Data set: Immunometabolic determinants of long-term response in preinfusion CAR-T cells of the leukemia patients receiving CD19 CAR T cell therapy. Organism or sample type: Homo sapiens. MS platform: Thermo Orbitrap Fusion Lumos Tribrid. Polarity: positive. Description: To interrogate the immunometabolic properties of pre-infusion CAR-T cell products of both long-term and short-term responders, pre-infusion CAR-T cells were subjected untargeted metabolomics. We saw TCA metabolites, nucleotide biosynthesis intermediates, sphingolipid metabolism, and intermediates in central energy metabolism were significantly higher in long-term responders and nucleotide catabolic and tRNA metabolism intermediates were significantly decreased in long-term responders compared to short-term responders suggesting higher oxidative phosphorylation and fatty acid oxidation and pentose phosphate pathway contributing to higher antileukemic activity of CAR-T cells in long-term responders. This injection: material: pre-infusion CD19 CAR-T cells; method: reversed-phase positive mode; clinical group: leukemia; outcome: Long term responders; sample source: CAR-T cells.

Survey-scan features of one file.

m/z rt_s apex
111.0552 842 4.4e5
130.0079 842 7.0e5
113.9636 843 1.4e6
137.1324 844 7.6e5
151.0754 845 1.7e5
127.0390 845 6.0e5
178.2854 845 2.5e5
130.0498 846 6.0e5
115.0753 848 2.0e5
113.9636 848 1.2e6
126.0549 849 6.0e5
359.0285 849 2.9e5
430.0893 849 2.1e5
137.0708 849 1.9e5
135.9453 849 4.7e5
149.0449 851 7.1e5
114.0549 851 5.3e5
145.0680 851 4.4e5
140.0705 851 1.7e5
373.0807 851 1.1e6
519.1388 851 8.3e5
124.0393 851 6.6e5
429.0888 851 6.3e5
227.0223 851 6.1e5
126.0549 851 5.7e5
129.0658 851 5.4e5
167.0554 851 5.0e5
503.1075 851 3.9e5
286.9890 851 2.2e5
151.0242 851 2.1e5
169.0346 851 1.8e5
107.0855 852 2.2e5
113.0345 853 6.5e5
115.0865 853 5.7e5
109.1011 853 3.8e5
113.0233 853 2.0e5
130.0498 854 5.7e5
371.1290 854 3.5e5
178.2860 854 2.2e5
113.9636 855 1.3e6
139.9821 855 1.1e6
184.9856 855 2.2e5
135.9453 856 6.1e5
113.1072 856 6.4e5
131.0523 856 3.3e5
137.0709 856 2.0e5
159.9691 858 5.8e5
114.0548 859 5.6e5
371.0736 859 3.5e5
153.1274 860 9.3e5
137.1324 860 9.3e5
127.0389 860 6.2e5
235.1694 860 3.0e5
135.1168 860 2.9e5
113.0596 860 2.6e5
112.0392 860 2.3e5
121.1012 860 2.1e5
159.0652 860 2.0e5
135.0804 860 1.8e5
137.0593 861 2.7e5
331.0023 861 2.4e5
127.0866 862 5.3e5
129.0658 862 5.2e5
132.0655 862 4.5e5
127.0753 862 2.4e5
141.0658 862 8.2e5
126.0549 862 5.7e5
114.0549 862 5.4e5
113.0345 863 6.8e5
127.0389 863 6.0e5
132.0035 863 2.8e5
150.0142 863 2.1e5
120.0236 864 4.0e5
137.1324 864 8.1e5
178.2834 864 2.3e5
115.0865 865 4.8e5
371.0793 865 2.7e5
151.1118 865 1.9e5
129.0658 865 5.2e5
116.9661 865 4.0e5
128.0192 865 3.3e5
113.1073 867 1.0e6
125.9862 867 4.6e5
178.2859 867 2.3e5
142.0499 868 2.4e5
115.0389 868 1.9e5
281.0510 868 1.4e6
225.0607 868 8.3e5
298.0828 868 8.2e5
137.1324 868 7.9e5
135.9453 868 6.0e5
299.0795 868 5.8e5
300.0620 868 5.6e5
114.0549 869 5.6e5
143.0339 869 2.3e5
130.0498 871 6.4e5
268.9784 872 6.2e5
285.0097 872 5.4e5
359.0643 872 2.1e5
127.0390 873 6.5e5
145.0496 873 4.2e5
130.0079 874 6.3e5
135.9453 874 5.8e5
167.9770 874 1.7e5
115.0865 874 5.1e5
124.0393 875 6.4e5
126.0549 875 5.3e5
114.0549 876 5.1e5
113.9636 877 1.2e6
137.1324 877 9.0e5
129.0658 877 5.0e5
113.1072 877 6.3e5
130.0498 877 6.2e5
139.9821 878 1.1e6
135.9453 879 6.0e5
227.2191 879 9.0e5
126.0549 879 5.2e5
301.0588 879 3.5e5
246.2329 879 3.3e5
229.0016 879 3.0e5
282.0511 879 2.6e5
472.4437 880 7.0e5
283.0480 880 2.1e5
127.1117 880 1.7e5
224.0634 881 9.4e5
130.0498 881 5.7e5
118.9426 881 3.5e5
371.1236 881 3.2e5
125.0363 882 5.6e5
135.9453 882 6.4e5
283.0305 882 5.8e5
358.0676 883 6.6e5
375.0955 883 5.8e5
131.0522 883 2.5e5
225.0430 884 1.0e6
114.0549 885 5.2e5
157.0859 885 2.2e5
165.0910 885 1.9e5
126.0549 886 5.9e5
113.1072 887 6.2e5
130.0079 887 6.0e5
163.9402 887 3.9e5
107.9504 888 2.1e5
114.0549 889 5.2e5
115.0865 889 5.1e5
130.0498 890 6.0e5
135.9453 890 5.6e5
139.0501 890 3.9e5
178.2842 890 2.5e5
102.9702 890 1.8e5
136.0215 891 1.8e5
139.9821 892 1.2e6
110.0086 892 2.6e5
126.0549 892 4.9e5
131.0523 892 3.0e5
125.0363 893 6.3e5
130.0079 893 5.8e5
